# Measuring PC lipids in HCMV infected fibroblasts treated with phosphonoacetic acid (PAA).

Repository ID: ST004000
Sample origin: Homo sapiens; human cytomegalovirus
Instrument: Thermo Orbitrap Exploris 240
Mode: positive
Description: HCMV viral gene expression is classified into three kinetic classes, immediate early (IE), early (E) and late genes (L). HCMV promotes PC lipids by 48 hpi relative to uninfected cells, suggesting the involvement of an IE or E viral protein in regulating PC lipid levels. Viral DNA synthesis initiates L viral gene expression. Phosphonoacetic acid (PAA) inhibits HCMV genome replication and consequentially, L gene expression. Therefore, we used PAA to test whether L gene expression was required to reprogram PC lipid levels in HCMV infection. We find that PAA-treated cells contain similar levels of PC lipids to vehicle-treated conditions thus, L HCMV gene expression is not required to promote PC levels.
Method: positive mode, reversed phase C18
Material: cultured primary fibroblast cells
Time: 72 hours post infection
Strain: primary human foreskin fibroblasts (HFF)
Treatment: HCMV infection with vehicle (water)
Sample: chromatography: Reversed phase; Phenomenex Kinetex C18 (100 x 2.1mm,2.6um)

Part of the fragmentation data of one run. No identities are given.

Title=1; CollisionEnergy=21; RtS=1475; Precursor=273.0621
201.892 : 8873, 127.032 : 9999

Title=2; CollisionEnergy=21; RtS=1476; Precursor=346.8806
203.085 : 9999, 110.841 : 1680, 102.883 : 1527, 80.948 : 4523

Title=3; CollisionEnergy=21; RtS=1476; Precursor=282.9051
237.062 : 9999, 150.815 : 9377, 150.808 : 9426

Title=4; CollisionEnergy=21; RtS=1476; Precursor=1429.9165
1059.694 : 9735, 996.314 : 9999

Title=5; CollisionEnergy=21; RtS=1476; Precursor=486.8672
486.867 : 9999, 380.774 : 7333, 122.816 : 7187, 95.061 : 6967, 88.136 : 7026, 54.413 : 7109

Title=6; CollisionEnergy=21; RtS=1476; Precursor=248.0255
248.026 : 9999, 203.085 : 7099, 174.973 : 2729, 57.941 : 1472

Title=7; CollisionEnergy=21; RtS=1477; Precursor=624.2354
624.236 : 9999, 524.505 : 4448, 524.451 : 3879, 369.119 : 6186, 304.974 : 4477, 273.968 : 3969,
245.958 : 4126, 221.085 : 6201

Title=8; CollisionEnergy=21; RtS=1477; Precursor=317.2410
311.085 : 1854, 243.167 : 2134, 203.086 : 9999, 122.951 : 1824, 102.128 : 5170

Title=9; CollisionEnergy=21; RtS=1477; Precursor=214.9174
214.918 : 2776, 203.085 : 9999, 108.064 : 1998, 74.096 : 2580

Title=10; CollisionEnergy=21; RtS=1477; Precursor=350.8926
350.893 : 9999, 326.243 : 5579, 251.975 : 6123, 114.940 : 6029, 66.989 : 5831

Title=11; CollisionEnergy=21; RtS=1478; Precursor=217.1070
217.106 : 9999, 173.081 : 1738, 155.070 : 1073

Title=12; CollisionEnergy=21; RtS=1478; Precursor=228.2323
228.232 : 9999, 84.961 : 619, 71.893 : 549, 56.907 : 583

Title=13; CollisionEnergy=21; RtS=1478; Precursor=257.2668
257.267 : 9999, 186.816 : 883, 163.990 : 789, 160.898 : 1078, 143.160 : 923, 105.964 : 850,
103.115 : 804

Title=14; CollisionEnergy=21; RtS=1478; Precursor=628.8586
492.884 : 1777, 379.094 : 1501, 350.798 : 1568, 203.086 : 9999, 158.964 : 1882, 141.818 : 1634,
133.169 : 1620, 93.023 : 1721, 72.066 : 1672

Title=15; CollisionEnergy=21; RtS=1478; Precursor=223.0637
223.064 : 9999, 203.085 : 8534, 149.023 : 3183

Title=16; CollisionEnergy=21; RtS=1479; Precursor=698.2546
698.255 : 9999, 653.092 : 1725, 629.935 : 1561, 545.821 : 1429, 369.120 : 3430, 364.788 : 1665,
299.061 : 2722, 295.102 : 3354, 239.095 : 2428, 225.044 : 1438, 221.084 : 4204, 149.045 : 1578,
82.079 : 1444

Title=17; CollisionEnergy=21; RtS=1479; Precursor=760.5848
507.554 : 2064, 505.109 : 3869, 431.083 : 2561, 430.091 : 2082, 417.033 : 3359, 415.036 : 3003,
361.027 : 4553, 359.028 : 6079, 356.071 : 2744, 355.067 : 2254, 343.015 : 2690, 301.059 : 3499,
300.063 : 4287, 299.062 : 6712, 282.053 : 2774, 281.052 : 3483, 270.984 : 2061, 225.043 : 3489,
221.084 : 1857, 203.085 : 9999, 184.074 : 4949, 149.045 : 3980, 108.045 : 1990

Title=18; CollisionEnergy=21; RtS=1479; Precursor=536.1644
536.164 : 9999, 415.032 : 4106, 327.019 : 3159, 299.061 : 6064, 281.051 : 3791, 275.903 : 3418,
167.069 : 3178, 145.812 : 3405

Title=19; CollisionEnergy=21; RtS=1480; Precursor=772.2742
772.277 : 9999, 708.523 : 6386, 601.007 : 5703, 454.513 : 5029, 314.789 : 5849, 295.104 : 6581,
288.849 : 6293, 242.872 : 5253, 182.030 : 5009

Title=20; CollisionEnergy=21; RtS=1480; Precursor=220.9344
220.935 : 3837, 203.085 : 9560, 157.018 : 1695, 125.964 : 1613, 90.977 : 9999, 90.974 : 1548,
64.889 : 1623, 52.020 : 1590

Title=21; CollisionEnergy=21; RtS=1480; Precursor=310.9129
207.186 : 3598, 203.086 : 9999, 141.164 : 1505, 122.038 : 1492, 82.046 : 1579, 65.014 : 1686

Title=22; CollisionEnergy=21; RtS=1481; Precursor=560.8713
560.874 : 2116, 429.971 : 2037, 424.896 : 1885, 310.806 : 1490, 219.256 : 1427, 203.085 : 1808,
202.078 : 9999, 178.179 : 1537, 158.964 : 2402, 125.080 : 1472

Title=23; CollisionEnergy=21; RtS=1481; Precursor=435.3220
203.083 : 1692, 202.078 : 9999, 199.080 : 1516, 172.920 : 1277, 76.111 : 1819, 71.046 : 1629

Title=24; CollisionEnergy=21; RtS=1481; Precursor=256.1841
256.184 : 9999, 203.082 : 149, 202.078 : 1003, 199.185 : 150, 194.009 : 1433

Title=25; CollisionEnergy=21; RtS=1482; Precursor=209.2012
209.201 : 9999, 203.083 : 224, 202.078 : 1382

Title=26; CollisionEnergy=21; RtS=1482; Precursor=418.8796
418.881 : 2917, 407.455 : 1863, 255.854 : 2107, 233.140 : 2002, 206.961 : 2181, 203.084 : 2507,
202.077 : 9999, 158.068 : 2129

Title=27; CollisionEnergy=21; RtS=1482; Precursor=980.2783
980.278 : 5297, 566.787 : 1396, 202.078 : 9999, 194.847 : 1539

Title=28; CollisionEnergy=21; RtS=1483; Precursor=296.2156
296.215 : 9999, 207.251 : 621, 207.186 : 2961, 202.078 : 3484, 184.148 : 555, 136.038 : 561,
125.107 : 1277, 94.120 : 627, 90.977 : 1357

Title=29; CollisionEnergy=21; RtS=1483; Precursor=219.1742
219.174 : 9999, 203.082 : 1088, 202.078 : 4721, 186.911 : 599, 89.011 : 643, 54.896 : 617

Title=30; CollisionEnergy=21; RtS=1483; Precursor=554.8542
544.157 : 2064, 419.161 : 1664, 291.321 : 1568, 250.174 : 1474, 227.172 : 1553, 203.085 : 1869,
202.077 : 9999, 174.948 : 1540, 118.909 : 1605, 103.115 : 1688

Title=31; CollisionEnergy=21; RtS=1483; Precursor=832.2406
832.240 : 9999, 430.999 : 407, 415.036 : 948, 356.071 : 456, 355.070 : 4255, 299.062 : 1190,
281.051 : 731, 239.096 : 975, 225.043 : 627, 221.085 : 1085, 149.044 : 469, 106.860 : 426,
95.134 : 476

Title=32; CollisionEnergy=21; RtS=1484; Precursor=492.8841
492.885 : 2400, 450.864 : 1543, 401.922 : 1451, 356.909 : 2766, 203.086 : 9999, 158.964 : 4609,
102.128 : 9306, 70.937 : 1540

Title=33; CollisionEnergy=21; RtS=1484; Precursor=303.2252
299.117 : 1621, 209.886 : 1615, 203.086 : 9999, 182.035 : 1601, 155.006 : 1545, 154.078 : 1573,
129.919 : 1494, 102.128 : 5869, 91.888 : 1554, 66.079 : 1444

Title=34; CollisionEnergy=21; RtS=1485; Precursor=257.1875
257.187 : 9999, 164.158 : 952, 122.101 : 1023, 63.066 : 880

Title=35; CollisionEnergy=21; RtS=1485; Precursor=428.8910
359.029 : 9999, 341.019 : 5393, 327.094 : 2901, 232.973 : 3015, 210.865 : 2850, 98.984 : 4883,
69.878 : 3030

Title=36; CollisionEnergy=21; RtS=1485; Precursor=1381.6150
937.005 : 9999, 516.200 : 9267, 499.407 : 8129, 442.813 : 8022, 390.856 : 7734, 377.954 : 8197

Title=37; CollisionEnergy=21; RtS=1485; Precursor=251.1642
251.164 : 9999, 231.820 : 1371, 223.076 : 2430, 157.016 : 1334, 98.984 : 2374, 61.888 : 1379

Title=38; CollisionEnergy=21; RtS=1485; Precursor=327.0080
218.077 : 9999, 214.006 : 9812, 99.056 : 9664, 98.936 : 9840, 59.981 : 8689

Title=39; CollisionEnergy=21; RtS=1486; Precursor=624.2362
624.235 : 9999, 616.589 : 5244, 610.141 : 6352, 388.666 : 5151, 295.103 : 8896, 270.855 : 5268,
250.782 : 5205, 94.890 : 5820, 93.904 : 5429, 78.021 : 5092

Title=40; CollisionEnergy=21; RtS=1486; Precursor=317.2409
281.119 : 1721, 203.085 : 9999, 186.779 : 1534, 151.145 : 1581, 102.128 : 7192, 101.131 : 1520,
90.866 : 1489

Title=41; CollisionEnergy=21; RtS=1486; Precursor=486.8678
456.363 : 1424, 365.700 : 1433, 298.982 : 1372, 203.086 : 9999, 186.926 : 1503, 172.137 : 1450,
170.062 : 1505

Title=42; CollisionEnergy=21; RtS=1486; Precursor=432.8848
432.885 : 8461, 344.317 : 5976, 293.990 : 6479, 290.792 : 6074, 210.951 : 6972, 170.846 : 5849,
98.984 : 9999, 95.040 : 5737

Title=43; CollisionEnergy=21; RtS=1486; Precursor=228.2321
228.232 : 9999, 137.806 : 643, 112.188 : 716, 100.971 : 583, 80.318 : 625, 64.475 : 664,
55.411 : 745

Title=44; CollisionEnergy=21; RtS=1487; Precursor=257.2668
257.267 : 9999, 51.031 : 646

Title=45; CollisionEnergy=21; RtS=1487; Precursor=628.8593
413.232 : 9999, 355.692 : 8871, 328.123 : 9013, 201.226 : 8647, 200.066 : 8227, 97.075 : 9433

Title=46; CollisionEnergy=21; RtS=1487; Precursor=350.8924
350.893 : 9999, 244.328 : 4909, 204.212 : 5014, 136.440 : 5580, 103.179 : 5302, 100.554 : 5541,
96.126 : 4802, 89.638 : 4936, 75.686 : 4445, 66.208 : 5165, 56.123 : 4585

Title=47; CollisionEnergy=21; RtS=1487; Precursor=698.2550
698.251 : 9999, 500.750 : 1691, 369.122 : 2793, 306.999 : 1554, 295.103 : 2595, 267.131 : 1772,
225.043 : 1661, 221.084 : 3540, 218.909 : 1612, 174.126 : 1699, 149.045 : 2600, 122.004 : 1727

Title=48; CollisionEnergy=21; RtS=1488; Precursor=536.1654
536.166 : 9999, 503.108 : 3552, 390.337 : 3264, 299.063 : 3879, 220.052 : 3418, 100.110 : 2788,
74.958 : 3361

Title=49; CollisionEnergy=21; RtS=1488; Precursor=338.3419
338.342 : 9999, 309.862 : 1443, 75.035 : 1185, 52.993 : 1229

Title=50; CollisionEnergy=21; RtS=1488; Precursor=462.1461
297.171 : 1376, 203.085 : 9999, 133.021 : 1503, 119.119 : 1295, 104.046 : 1526, 101.021 : 1660

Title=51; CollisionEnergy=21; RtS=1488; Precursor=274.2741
274.274 : 9999, 174.132 : 1343, 124.012 : 1312
